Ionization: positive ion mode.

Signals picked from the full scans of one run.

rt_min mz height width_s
46.21 405.196 1.2e4 88
46.21 359.753 1.2e4 18
46.21 1140.574 1.2e4 42
46.21 562.328 6.6e3 20
46.24 117.589 1.5e4 24
46.24 389.111 1.2e4 26
46.24 717.536 9.1e3 30
46.27 812.419 1.1e4 43
46.31 327.271 2.8e4 11
46.31 1104.705 9.2e3 11
46.34 818.914 1.5e4 17
46.34 609.237 1.3e4 15
46.34 376.021 1.1e4 30
46.34 611.263 8.2e3 32
46.34 554.155 4.8e3 24
46.37 718.547 2.9e4 38
46.37 188.019 2.5e4 17
46.37 309.997 2.4e4 9
46.40 189.018 1.7e4 31
46.40 117.589 1.4e4 21
46.40 540.622 7.9e3 56
46.43 811.903 1.1e4 35
46.43 561.860 7.6e3 33
46.46 189.015 1.6e4 15
46.46 719.550 1.4e4 26
46.46 376.051 6.0e3 22
46.46 235.193 4.8e3 11
46.49 810.454 1.2e4 19
46.49 311.994 9.0e3 25
46.53 327.271 2.9e4 23
46.53 382.029 2.7e4 9
46.53 309.997 2.5e4 13
46.53 617.513 9.9e3 33
46.53 540.927 8.8e3 12
46.53 143.118 7.9e3 35
46.56 188.019 2.4e4 21
46.56 249.206 1.8e4 58
46.64 188.021 2.2e4 13
46.64 189.015 1.7e4 35
46.64 1104.706 1.2e4 18
46.64 389.111 8.5e3 14
46.64 1119.765 8.4e3 25
46.64 810.957 7.4e3 20
46.67 266.232 2.0e4 14
46.67 117.589 1.7e4 35
46.67 117.590 1.2e4 58
46.67 612.288 1.2e4 7
46.67 304.645 1.0e4 89
46.70 377.038 2.7e4 296
46.70 1119.652 1.3e4 72
46.70 223.525 1.1e4 12
46.70 363.188 7.9e3 18
46.70 190.013 5.7e3 31
46.73 188.016 2.5e4 45
46.73 397.383 1.9e4 29
46.73 958.646 1.5e4 50
46.73 189.019 9.3e3 16
46.76 630.191 1.3e4 45
46.76 540.593 1.0e4 23
46.76 1125.726 9.5e3 26
46.79 235.187 5.6e3 9
46.82 380.037 2.4e4 29
46.85 537.149 2.0e4 95
46.85 629.193 1.7e4 87
46.88 1219.779 1.1e4 28
46.88 609.315 8.8e3 38
46.88 728.333 7.7e3 42
46.88 716.535 6.8e3 12
46.88 405.208 6.6e3 30
46.91 363.181 1.6e4 89
46.91 338.341 1.4e4 32
46.94 397.383 2.1e4 11
46.94 1118.765 1.1e4 38
46.97 266.232 2.1e4 18
46.97 235.165 1.5e4 62
46.97 541.274 1.2e4 23
46.97 378.018 1.2e4 21
46.97 540.966 7.0e3 9
47.00 327.271 2.8e4 18
47.00 188.019 2.5e4 25
47.00 189.018 1.7e4 41
47.03 117.590 1.1e4 59
47.05 235.165 1.7e4 33
47.08 266.233 2.1e4 15
47.08 397.383 1.9e4 38
47.08 338.341 1.7e4 10
47.08 703.212 8.5e3 9
47.08 811.880 5.9e3 10
47.11 188.019 2.6e4 23
47.11 556.173 2.3e4 125
47.11 345.282 1.7e4 63
47.11 643.587 1.1e4 53
47.14 249.206 1.1e4 53
47.14 117.591 5.7e3 19
47.17 1125.614 1.4e4 26
47.17 376.021 1.3e4 29
47.20 541.616 1.5e4 14
47.20 284.294 1.2e4 35
47.20 1101.632 1.1e4 15
47.20 562.362 6.8e3 19
47.20 1119.767 5.8e3 29
47.22 469.353 2.7e4 43
47.22 309.997 2.4e4 15
47.22 188.017 2.4e4 24
47.22 981.474 1.6e4 14
47.22 1102.619 1.3e4 31
47.22 391.284 1.1e4 21
47.22 377.047 1.0e4 17
47.22 381.026 6.7e3 20
47.25 304.636 1.1e4 29
47.25 628.169 7.7e3 47
47.25 378.048 7.4e3 31
47.28 363.188 7.2e3 31
47.28 611.266 6.3e3 12
47.31 188.017 2.3e4 15
47.31 612.289 1.2e4 35
47.31 1140.579 8.3e3 29
47.31 237.187 7.3e3 14
47.31 363.673 6.6e3 26
47.34 610.273 2.1e4 34
47.34 379.046 1.1e4 52
47.34 1125.759 7.6e3 34
47.37 266.232 2.1e4 22
47.37 189.018 1.6e4 37
47.37 1123.534 1.2e4 48
47.40 188.019 2.8e4 22
47.40 405.209 8.0e3 29
47.40 642.210 6.4e3 24
47.42 562.344 1.4e4 117
47.42 1106.672 1.2e4 34
47.42 311.995 1.2e4 24
47.42 363.188 8.6e3 15
47.45 382.029 2.9e4 10
47.45 540.928 1.1e4 12
47.45 377.048 1.0e4 13
47.45 540.622 9.7e3 15
47.45 405.201 7.0e3 10
47.48 811.902 1.4e4 10
47.48 117.590 1.3e4 15
47.48 519.138 1.2e4 36
47.51 611.277 1.1e4 14
47.51 811.441 9.1e3 22
47.54 309.997 2.7e4 26
47.54 728.331 6.7e3 22
47.56 188.021 2.3e4 27
47.56 235.165 1.8e4 12
47.56 811.879 8.1e3 29
47.59 380.022 2.6e4 629
47.59 1104.709 1.7e4 10
47.59 810.454 1.2e4 85
47.59 1061.681 8.4e3 16
47.59 611.262 5.9e3 10
47.62 810.938 1.1e4 70
47.62 702.266 7.4e3 12
47.65 1141.700 6.2e3 15
47.71 1102.616 1.0e4 12
47.71 554.156 7.9e3 62
47.77 266.232 1.8e4 24
47.77 729.369 6.5e3 13
47.77 958.643 6.3e3 12
47.79 555.175 2.6e4 57
47.79 188.019 2.6e4 36
47.79 189.018 1.5e4 30
47.79 540.593 9.4e3 25
47.82 541.281 2.7e4 49
47.82 235.165 2.4e4 37
47.82 363.188 8.4e3 22
47.82 1120.648 6.3e3 12
47.85 1139.695 8.6e3 24
47.85 1133.741 7.9e3 20
47.85 1240.756 6.7e3 13
47.88 363.181 1.9e4 53
47.88 610.296 1.6e4 15
47.88 310.310 1.3e4 15
47.88 811.440 5.7e3 10
47.90 304.642 2.0e4 8
47.90 376.022 1.6e4 15
47.93 541.615 1.4e4 20
47.93 223.528 1.1e4 36
47.93 379.046 7.5e3 10
47.96 117.589 1.6e4 70
47.96 363.174 1.5e4 68
47.96 1121.730 1.0e4 13
47.96 811.877 8.5e3 22
47.99 237.187 1.1e4 25
47.99 405.447 1.0e4 39
47.99 1140.580 9.9e3 55
47.99 391.285 7.5e3 20
48.02 266.232 2.2e4 19
48.02 223.531 1.1e4 19
48.02 377.049 6.8e3 12
48.04 310.310 1.9e4 24
48.04 304.646 9.5e3 18
48.07 236.185 1.4e4 31
48.10 189.015 1.6e4 39
48.10 539.632 1.5e4 20
48.10 1125.724 1.2e4 29
48.10 611.263 6.4e3 24
48.13 309.997 2.6e4 32
48.13 981.974 2.2e4 25
48.16 470.357 1.6e4 39
48.16 345.282 1.6e4 24
48.16 641.271 1.3e4 10
48.16 610.305 9.9e3 37
48.19 463.130 2.0e4 115
48.19 376.021 1.6e4 9
48.19 189.018 1.5e4 26
48.19 1127.690 9.8e3 42
48.19 304.646 7.5e3 26
48.19 811.441 6.9e3 26
48.24 304.636 1.2e4 55
48.24 811.901 1.0e4 10
48.24 1104.707 7.6e3 30
48.27 378.049 8.5e3 27
48.33 703.213 1.1e4 41
48.36 223.533 1.2e4 17
48.39 469.353 2.9e4 172
48.39 266.232 2.0e4 26
48.39 727.379 1.9e4 35
48.42 380.038 2.7e4 23
48.42 189.018 1.9e4 23
48.42 1102.618 1.0e4 38
48.42 611.169 1.0e4 31
48.42 1139.730 6.4e3 12
48.45 345.282 1.8e4 16
48.45 376.021 1.7e4 14
48.45 1118.648 1.5e4 97
48.45 726.300 1.4e4 24
48.45 1126.621 9.0e3 27
48.48 363.174 1.4e4 21
48.48 1140.728 7.9e3 9
48.50 188.019 2.5e4 21
48.50 1139.570 1.4e4 88
48.50 812.420 1.1e4 23
48.50 540.927 8.8e3 47
48.50 235.169 7.8e3 19
48.50 381.026 5.9e3 36
48.50 540.913 5.1e3 12
48.53 117.589 1.3e4 64
48.53 480.157 9.9e3 14
48.57 1142.658 1.3e4 71
48.57 519.139 1.0e4 57
48.57 982.477 1.0e4 37
48.57 1118.763 9.4e3 13
48.57 1121.733 8.7e3 26
48.57 562.362 7.2e3 20
48.57 125.346 7.1e3 16
48.60 541.281 2.5e4 48
48.60 726.300 2.1e4 29
48.60 363.181 2.1e4 62
48.60 345.282 1.8e4 22
48.60 1123.534 1.7e4 27
48.60 810.939 1.5e4 14
48.60 818.915 1.3e4 22
48.60 377.047 1.0e4 16
48.60 810.956 8.9e3 46
48.63 266.232 1.7e4 25
48.63 612.289 1.1e4 22
48.63 608.267 1.0e4 42
48.63 309.991 8.9e3 13
48.63 716.508 8.8e3 51
48.63 1101.764 8.2e3 67
48.66 1101.635 1.1e4 24
48.66 117.591 6.9e3 11
48.69 188.018 2.8e4 71
48.69 358.285 1.4e4 24
48.69 641.573 7.1e3 13
48.72 729.369 1.5e4 151
48.75 1107.675 8.3e3 15
48.75 223.531 8.3e3 9
48.75 628.171 7.2e3 38
48.78 304.646 1.1e4 22
48.78 1102.621 9.6e3 16
48.81 381.041 5.1e3 24
48.84 716.597 1.9e4 57
48.84 235.185 1.3e4 25
48.84 726.149 6.2e3 11
48.87 358.275 1.4e4 38
48.87 358.278 1.3e4 46
48.87 776.233 1.2e4 9
48.90 309.997 2.6e4 11
48.90 189.020 1.3e4 29
48.90 311.995 1.1e4 45
48.93 1432.126 2.7e4 40
48.93 1168.197 1.7e4 51
48.93 1125.726 1.5e4 31
48.93 235.168 5.6e3 13
48.96 379.046 1.2e4 24
48.96 540.593 9.3e3 56
48.99 377.050 5.2e3 16
49.02 717.537 2.3e4 53
49.02 1169.199 1.7e4 44
49.02 1139.617 9.4e3 9
49.05 309.997 2.9e4 24
49.05 189.018 1.7e4 49
49.05 1326.846 1.7e4 51
49.05 1104.706 1.2e4 9
49.08 117.589 1.7e4 51
49.08 358.285 1.4e4 27
49.08 1140.578 1.2e4 42
49.11 188.019 2.5e4 27
49.11 1168.697 2.3e4 24
49.11 1139.696 9.5e3 29
49.11 777.233 7.5e3 15
49.14 249.206 1.2e4 52
49.14 358.290 7.1e3 24
49.17 1043.655 1.5e4 66
49.17 641.270 1.4e4 105
49.17 719.576 1.1e4 15
49.17 376.051 7.6e3 20
49.21 117.590 1.6e4 67
49.21 1120.655 1.1e4 15
49.24 188.020 2.9e4 9
49.24 266.232 1.8e4 26
49.24 304.636 9.3e3 44
49.27 562.344 1.9e4 103
49.27 235.173 1.2e4 120
49.27 1434.133 1.0e4 35
49.30 345.282 1.8e4 45
49.36 266.232 1.5e4 9
49.36 717.587 1.3e4 13
49.39 379.044 9.2e3 13
49.42 382.029 2.8e4 7
49.42 405.447 1.2e4 15
49.42 1140.699 1.1e4 27
49.42 1200.763 1.0e4 22
49.42 726.290 8.3e3 16
49.45 309.997 2.5e4 16
49.45 811.401 2.4e4 24
49.45 1083.687 2.4e4 83
49.45 379.029 1.8e4 22
49.45 810.455 9.3e3 36
49.48 117.589 1.5e4 13
49.48 223.534 1.3e4 16
49.51 541.281 2.3e4 105
49.51 188.021 1.5e4 21
49.51 611.168 1.2e4 33
49.54 188.019 2.9e4 37
49.54 403.232 1.8e4 10
49.54 189.018 1.5e4 21
49.54 519.139 8.4e3 14
49.54 810.956 6.9e3 16
49.57 363.673 9.1e3 105
49.57 611.266 7.4e3 21
49.60 266.232 1.5e4 12
49.60 702.266 1.0e4 16
49.60 1139.695 9.2e3 25
49.63 189.019 9.8e3 9
49.63 1014.498 7.7e3 24
49.65 363.181 2.4e4 78
49.65 376.022 1.5e4 26
49.65 1124.537 1.1e4 26
49.69 405.196 1.3e4 26
49.69 236.187 7.0e3 14
49.69 810.343 6.2e3 12
49.71 1102.635 1.0e4 32
49.71 644.592 9.3e3 34
49.71 1124.797 9.0e3 14
49.74 1495.777 2.1e4 176
49.74 539.626 1.4e4 11
49.74 540.926 8.5e3 11
49.74 1123.508 5.8e3 19
49.74 811.878 4.8e3 26
49.77 630.191 2.1e4 76
49.77 189.018 1.7e4 17
49.77 189.015 1.6e4 28
49.80 188.021 1.4e4 23
49.80 1118.765 8.9e3 22
49.83 363.189 1.2e4 43
49.83 593.157 9.6e3 18
49.83 1107.673 9.6e3 25
49.86 377.046 1.5e4 34
49.86 1119.651 1.2e4 96
49.86 1127.692 1.1e4 27
49.86 345.282 1.1e4 19
49.86 1123.794 9.8e3 23
49.86 304.645 9.1e3 13
49.86 497.112 8.6e3 25
49.89 304.636 1.0e4 25
49.89 376.051 7.7e3 17
49.92 189.015 1.6e4 32
49.95 1101.634 1.6e4 14
49.95 1125.724 1.3e4 34
49.95 1121.731 1.1e4 30
49.95 378.048 9.1e3 96
49.98 223.536 1.1e4 47
49.98 556.174 1.1e4 18
50.01 266.232 1.6e4 31
50.01 223.532 1.0e4 25
50.01 377.050 5.2e3 18
50.04 189.018 1.6e4 18
50.04 1122.536 1.2e4 22
50.04 728.332 9.9e3 114
50.08 1140.699 7.3e3 14
50.10 864.583 2.7e4 24
50.10 817.558 1.8e4 22
50.10 764.566 1.5e4 29
50.10 382.255 1.1e4 11
50.10 363.188 1.1e4 40
50.10 810.436 1.0e4 35
